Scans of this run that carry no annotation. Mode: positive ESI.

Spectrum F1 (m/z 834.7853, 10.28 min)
(561.4868 100)
(575.5019 90)
(563.5021 90)
(535.4706 61)
(549.4864 58)
(537.4863 48)
(589.5182 26)
(547.4722 15)
(577.5178 9)
(817.7231 7)
(603.5304 5)
(263.2374 2)
(832.0847 2)

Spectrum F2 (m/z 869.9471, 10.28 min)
(855.7452 100)
(184.0746 64)
(573.4775 41)
(599.5165 26)

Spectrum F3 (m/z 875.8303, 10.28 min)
(577.5084 100)
(576.5023 88)
(578.5125 86)
(602.5146 70)
(858.7519 67)
(601.5101 61)
(575.4957 54)
(603.5244 37)
(604.5285 32)
(600.5054 30)
(574.4893 25)
(579.5229 14)
(580.5267 10)
(840.7386 8)
(599.5034 6)
(573.4865 6)
(872.9724 5)
(263.2361 3)
(264.2400 3)
(857.7547 3)
(605.5382 2)
(606.5472 2)

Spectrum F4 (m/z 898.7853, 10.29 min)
(599.4974 100)
(601.5123 100)
(881.7507 99)
(898.7762 56)
(603.5266 24)
(863.7442 20)
(263.2365 14)
(339.2889 11)
(337.2734 9)
(895.9047 9)
(603.1218 8)
(627.5324 7)
(575.5009 7)
(265.2519 7)
(261.2214 7)
(601.1044 6)
(245.2262 6)
(602.5496 5)
(319.2626 4)
(525.4631 4)
(625.5150 4)
(617.5116 4)
(602.9186 4)
(573.4842 4)
(603.3184 3)
(597.5826 3)
(543.4731 3)
(769.6382 3)
(602.5760 2)
(615.5193 2)
(783.6561 2)
(600.5295 2)
(135.1168 2)
(527.4778 2)

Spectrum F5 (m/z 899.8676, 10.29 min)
(602.5161 100)
(882.7540 95)
(600.5015 86)
(601.5125 79)
(599.4976 64)
(604.5317 26)
(603.5359 18)
(864.7479 17)
(263.2365 10)
(896.9017 8)
(339.2886 6)
(337.2737 5)
(265.2522 5)
(264.2401 5)
(576.5034 4)
(628.5342 4)
(261.2204 4)
(245.2260 4)
(340.2921 3)
(881.7508 3)
(604.1258 3)
(319.2624 3)
(338.2762 2)
(626.5185 2)
(526.4666 2)
(266.2555 2)
(618.5110 2)
(575.4978 2)
(784.6563 2)

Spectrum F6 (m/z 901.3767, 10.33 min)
(603.5239 100)
(601.5101 94)
(602.5189 91)
(600.5051 56)
(883.7629 45)
(604.5298 30)
(884.7657 20)
(599.5008 16)
(605.5370 13)
(184.0724 5)
(865.7502 4)
(627.5237 3)
(576.5052 3)
(577.5085 3)
(263.2353 3)
(606.5421 3)
(265.2509 2)
(339.2868 2)
(596.8559 2)
(264.2406 2)

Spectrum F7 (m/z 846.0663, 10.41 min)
(184.0740 100)
(575.5013 28)
(547.4581 27)
(573.4868 14)
(549.4997 13)
(185.0782 13)
(827.7140 12)
(600.5022 9)
(574.4810 9)
(661.6086 9)
(579.5399 7)
(549.4824 7)
(828.8209 7)
(601.5177 6)
(573.4774 5)
(124.9998 5)
(665.7728 4)
(313.2663 3)
(827.6754 2)

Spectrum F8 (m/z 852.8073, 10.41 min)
(578.5137 100)
(579.5195 84)
(577.5108 68)
(552.4995 40)
(553.5056 38)
(580.5281 34)
(551.4938 28)
(554.5123 26)
(576.5065 22)
(581.5305 21)
(555.5149 12)
(550.4905 11)
(606.5446 6)
(605.5413 4)
(607.5479 4)
(575.5033 4)
(549.4888 3)
(835.7657 3)
(850.0507 2)

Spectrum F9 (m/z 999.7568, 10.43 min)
(195.0363 100)
(999.7589 88)
(601.5140 20)
(939.7578 19)
(982.7004 16)
(879.7455 12)
(575.5171 10)
(653.5284 10)
(603.5391 9)
(939.7078 8)
(142.1230 7)
(853.7229 7)
(651.5228 7)
(651.5508 4)
(900.8102 4)
(939.7246 3)
(939.7833 3)
(605.5197 3)
(900.7064 2)
(116.9647 2)
(653.5645 2)
(652.5258 2)
(152.9921 2)
(604.5172 2)
(601.4937 2)

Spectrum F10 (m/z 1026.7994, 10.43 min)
(195.0363 100)
(196.0391 12)
(116.9686 4)

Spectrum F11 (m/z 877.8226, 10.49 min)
(578.5151 100)
(577.5100 94)
(603.5250 81)
(604.5289 74)
(579.5248 66)
(576.5060 53)
(580.5276 50)
(602.5220 41)
(860.7667 25)
(605.5410 16)
(575.5013 14)
(606.5435 14)
(601.5161 8)
(874.9794 4)
(842.7550 4)
(265.2487 3)
(264.2409 2)
(263.2372 2)

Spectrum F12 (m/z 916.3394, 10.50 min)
(916.3387 100)
(611.8770 51)
(612.8837 45)
(613.8881 17)
(59.0626 5)
(610.8699 4)
(614.8969 2)
(879.7440 1)

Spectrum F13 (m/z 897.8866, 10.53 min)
(563.4997 100)
(589.5170 99)
(577.5157 89)
(575.5012 84)
(600.5092 70)
(603.5314 62)
(880.7440 55)
(599.4996 50)
(565.5120 49)
(591.5263 32)
(184.0725 24)
(602.5146 18)
(602.5408 17)
(894.8791 15)
(601.5166 15)
(624.5018 13)
(598.4859 13)
(561.4793 13)
(265.2564 12)
(549.4858 9)
(576.5193 8)
(576.4960 7)
(263.2391 6)
(712.6391 6)
(690.6576 6)
(239.2355 5)
(325.2729 5)
(245.2298 5)
(626.5361 5)
(625.5101 5)
(862.7426 5)
(597.4879 5)
(838.6320 5)
(552.5032 4)
(626.5085 4)
(313.2745 4)

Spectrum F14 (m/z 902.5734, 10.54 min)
(602.5195 100)
(603.5241 91)
(604.5358 66)
(605.5393 55)
(601.5162 50)
(885.7805 34)
(600.5057 10)
(867.7704 5)
(884.7779 5)
(629.5398 4)
(628.5346 3)
(899.9075 3)
(599.5020 3)
(265.2523 3)
(578.5206 3)
(340.2915 3)
(339.2885 3)
(263.2369 3)
(606.5529 3)
(577.5122 2)
(579.5235 2)
(607.5547 2)

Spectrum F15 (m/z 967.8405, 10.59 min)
(967.8369 100)
(882.7603 16)
(59.0632 6)
(931.7488 2)
(908.6658 1)
(931.7139 1)
(907.6950 1)
(885.7536 1)
(931.7993 1)
(907.7542 1)
(964.7495 1)
(856.7089 1)
(134.1178 1)

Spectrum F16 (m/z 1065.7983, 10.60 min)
(1065.7932 100)
(195.0360 70)
(871.7001 19)
(907.7747 16)
(881.7502 8)
(877.8063 8)
(855.7384 6)
(577.5211 6)
(882.7452 6)
(883.7595 4)
(578.5244 4)
(116.9696 3)
(1048.7705 3)
(851.7441 3)
(184.0755 2)
(1047.8682 2)
(205.0197 2)
(855.6785 2)
(134.9766 2)

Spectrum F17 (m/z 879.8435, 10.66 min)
(579.5251 100)
(580.5283 80)
(605.5417 68)
(578.5218 67)
(606.5451 59)
(604.5380 34)
(577.5154 22)
(603.5313 8)
(862.7825 7)
(581.5406 6)
(576.5090 5)
(582.5420 4)
(607.5556 2)
(608.5571 2)

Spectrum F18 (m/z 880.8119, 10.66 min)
(880.8130 100)
(580.5273 33)
(579.5246 28)
(606.5435 22)
(581.5317 20)
(605.5400 16)
(578.5181 15)
(607.5466 14)
(604.5383 5)
(577.5129 4)
(863.7927 2)
(582.5397 1)
(583.5460 1)
(603.5402 1)
(878.0058 1)
(266.2577 1)

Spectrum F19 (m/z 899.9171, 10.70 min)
(602.5204 100)
(600.5048 79)
(577.5186 63)
(591.5372 54)
(601.5206 52)
(565.5150 45)
(599.5023 34)
(882.7474 33)
(184.0724 25)
(882.7778 18)
(563.4922 11)
(579.5352 10)
(576.5157 7)
(604.5476 6)
(265.2590 6)
(578.5236 5)
(563.5204 5)
(626.5209 4)
(338.2913 4)
(339.2931 4)
(337.2835 4)
(575.6678 4)

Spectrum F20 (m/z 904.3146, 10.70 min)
(604.5338 100)
(603.5304 71)
(605.5422 33)
(602.5208 27)
(606.5507 25)
(601.5171 13)
(886.7916 8)
(607.5549 4)
(265.2527 3)
(630.5526 3)
(887.7950 3)

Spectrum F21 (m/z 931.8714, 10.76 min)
(631.5549 100)
(632.5602 95)
(630.5482 62)
(59.0630 51)
(914.8130 50)
(603.5237 49)
(604.5300 47)
(633.5699 40)
(605.5403 36)
(634.5743 34)
(606.5432 32)
(602.5162 27)
(629.5419 26)
(873.7092 16)
(928.8465 11)
(601.5128 11)
(607.5548 9)
(628.5341 8)
(896.7976 7)
(608.5578 7)

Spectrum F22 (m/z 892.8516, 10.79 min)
(593.5403 100)
(592.5369 94)
(605.5412 62)
(604.5377 52)
(591.5310 45)
(619.5571 26)
(618.5531 19)
(578.5219 18)
(579.5238 17)
(603.5342 16)
(590.5215 15)
(577.5137 12)
(607.5542 11)
(595.5559 9)
(606.5542 9)
(594.5521 9)
(875.7946 9)
(576.5043 5)
(617.5485 5)
(589.5187 5)
(889.9565 3)
(575.5026 2)

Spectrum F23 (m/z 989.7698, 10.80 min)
(907.7585 100)
(989.7720 47)
(100.1119 4)
(972.8608 3)
(883.7651 2)

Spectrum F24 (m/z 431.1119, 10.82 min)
(237.0832 100)
(195.0358 74)
(116.9681 20)
(431.1152 7)
(134.9784 3)

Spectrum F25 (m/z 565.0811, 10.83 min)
(371.0543 100)
(195.0358 27)
(329.0068 15)
(565.0834 8)
(310.9969 5)
(116.9679 3)
(268.9505 3)
(353.0420 3)

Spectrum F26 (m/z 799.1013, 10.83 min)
(411.0461 100)
(217.0177 67)
(799.1025 20)
(605.0867 20)
(605.0662 14)
(781.0652 6)
(393.0393 5)
(587.0602 4)

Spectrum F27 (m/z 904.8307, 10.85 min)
(605.5444 100)
(603.5294 95)
(904.8242 54)
(631.5625 39)
(577.5156 38)
(887.8025 23)
(607.1586 11)
(607.5436 10)
(265.2532 9)
(606.9543 8)
(901.9286 8)
(606.5862 8)
(607.3534 7)
(605.1428 6)
(339.2898 5)
(604.5640 4)
(341.3056 4)
(606.6106 3)
(601.6049 3)
(267.2686 3)
(247.2428 3)
(607.7324 3)
(869.7902 2)

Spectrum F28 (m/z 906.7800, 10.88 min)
(606.5506 100)
(607.5540 96)
(605.5411 95)
(604.5360 79)
(603.5339 36)
(889.8109 13)
(633.5721 12)
(578.5220 10)
(632.5688 10)
(579.5253 9)
(609.5706 7)
(608.5709 6)
(903.9263 5)
(577.5177 4)
(265.2533 4)
(266.2571 3)
(631.5644 2)

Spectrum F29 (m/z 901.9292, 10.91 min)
(602.5198 100)
(601.5162 50)
(604.5342 50)
(603.5331 25)
(884.7726 17)
(184.0730 14)
(579.5283 4)
(600.5039 2)

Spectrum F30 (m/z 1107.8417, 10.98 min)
(1107.8434 100)
(195.0358 49)
(871.7690 14)
(259.0661 4)
(116.9674 2)
(913.7765 2)
(867.8004 1)
(912.8149 1)
(913.8229 1)
(1104.2598 1)
(909.7683 1)
(935.7883 1)
(949.8140 1)

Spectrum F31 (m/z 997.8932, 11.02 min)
(997.8811 100)
(912.8065 36)
(641.5013 3)
(59.0626 2)
(700.6154 2)
(315.2280 1)
(761.5821 1)
(939.8232 1)
(912.8634 1)
(195.0304 1)
(627.4907 1)
(980.8818 1)
(937.7403 1)
(937.7835 1)
(915.7729 1)
(886.7761 1)
(881.7526 1)
(760.5681 1)
(59.0685 1)

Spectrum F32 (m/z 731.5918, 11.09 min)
(340.2931 100)
(339.2896 96)
(392.2920 51)
(393.2960 42)
(713.5613 6)
(295.3206 4)
(294.3134 3)
(184.0736 3)
(722.9512 3)
(729.2285 2)

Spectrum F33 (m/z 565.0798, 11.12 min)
(371.0555 100)
(195.0361 28)
(329.0076 16)
(565.0857 9)
(310.9974 5)
(116.9686 4)
(268.9506 4)
(353.0450 3)

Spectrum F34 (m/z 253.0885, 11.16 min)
(195.0363 100)
(116.9685 71)
(59.0632 47)
(253.0892 11)
(134.9783 6)
(152.9890 3)
(88.9369 3)
(114.9518 2)

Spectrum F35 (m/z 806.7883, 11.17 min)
(806.7960 100)
(533.5309 64)
(535.5419 53)
(507.5138 24)
(561.5594 16)
(691.6530 7)
(789.7734 4)
(549.5605 4)
(505.4923 4)
(184.0755 3)
(575.5869 3)
(479.4862 2)
(771.6567 2)
(477.4582 2)
(547.5365 2)
(521.4565 2)
(563.5644 1)
(535.4807 1)
(415.3267 1)
(547.5555 1)

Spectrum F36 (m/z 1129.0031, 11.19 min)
(1129.0090 100)
(855.7417 30)
(575.5028 21)
(829.7250 11)
(601.5196 10)
(577.5168 9)
(831.7407 7)
(573.4888 6)
(1111.9845 6)
(857.7630 5)
(603.5327 4)
(549.4866 3)
(599.5032 3)
(827.6979 1)
(547.4717 1)
(551.5096 1)
(837.7566 1)

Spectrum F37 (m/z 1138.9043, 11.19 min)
(1138.9110 100)
(502.2897 48)
(752.5539 32)
(459.2486 5)
(503.3060 1)
(944.8103 1)
(414.2702 1)
(339.2961 1)

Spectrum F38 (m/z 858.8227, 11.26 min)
(858.8226 100)
(561.5580 56)
(559.5404 39)
(841.7886 8)
(184.0728 7)
(587.5714 4)
(585.5661 3)
(798.6017 2)
(563.5609 1)
(673.6041 1)

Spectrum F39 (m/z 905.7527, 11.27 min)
(905.7546 100)
(606.5516 17)
(604.5379 10)
(605.5479 9)
(603.5360 5)
(623.4991 1)
(888.7947 1)
(578.5154 1)
(869.7864 1)
(601.5198 1)
(902.9186 1)
(59.0628 1)
(608.5735 1)

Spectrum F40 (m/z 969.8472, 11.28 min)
(969.8446 100)
(59.0630 6)
(870.6791 4)
(647.5802 4)
(909.6793 3)
(184.0740 3)
(650.6204 3)
(88.0802 1)
(647.5953 1)
(621.6102 1)

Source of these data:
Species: Mus musculus
Time: 36 weeks of age
Strain: BL6 (C57BL/6J)
Genotype: wild type
Material: sciatic nerve
Method: QTOF positive mode
Treatment: high-fat diet (54% kcal lard)
Dataset: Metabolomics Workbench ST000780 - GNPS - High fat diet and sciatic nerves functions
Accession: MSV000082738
